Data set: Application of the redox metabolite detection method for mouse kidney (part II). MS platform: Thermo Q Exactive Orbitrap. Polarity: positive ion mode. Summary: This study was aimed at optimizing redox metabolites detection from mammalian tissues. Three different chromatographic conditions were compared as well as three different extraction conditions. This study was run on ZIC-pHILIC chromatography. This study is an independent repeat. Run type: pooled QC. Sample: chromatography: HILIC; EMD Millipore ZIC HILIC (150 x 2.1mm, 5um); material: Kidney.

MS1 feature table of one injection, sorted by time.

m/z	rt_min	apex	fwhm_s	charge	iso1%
662.682	20.66	6.0e4	25	-	-
782.622	20.66	6.0e4	27	-	-
372.752	20.66	5.9e4	28	-	-
784.619	20.66	5.6e4	18	-	-
492.692	20.66	5.3e4	22	-	-
636.639	20.66	5.1e4	22	-	-
422.814	20.66	4.9e4	36	-	-
500.724	20.66	4.7e4	30	-	-
376.803	20.66	4.5e4	34	-	-
552.706	20.66	4.4e4	21	-	-
334.787	20.66	4.1e4	36	-	-
642.640	20.66	4.1e4	28	-	-
800.594	20.66	4.0e4	18	-	-
736.595	20.66	3.8e4	13	-	-
336.811	20.68	9.5e4	28	-	-
522.771	20.68	7.3e4	28	-	-
416.742	20.68	6.1e4	24	-	-
290.832	20.68	4.8e4	36	-	-
452.700	20.68	4.4e4	19	-	-
700.638	20.68	4.2e4	12	-	-
254.865	20.71	1.2e5	34	-	-
536.673	20.71	5.9e4	25	-	-
370.799	20.71	4.4e4	28	-	-
560.662	20.71	3.7e4	31	-	-
762.638	20.71	3.5e4	19	-	-
250.843	20.73	1.4e5	39	-	-
620.664	20.73	5.4e4	30	-	-
478.716	20.73	4.6e4	28	-	-
244.191	20.73	3.7e4	12	-	-
512.711	20.76	3.9e4	21	-	-
332.842	20.78	8.1e4	37	-	-
218.139	20.91	3.4e4	18	-	-
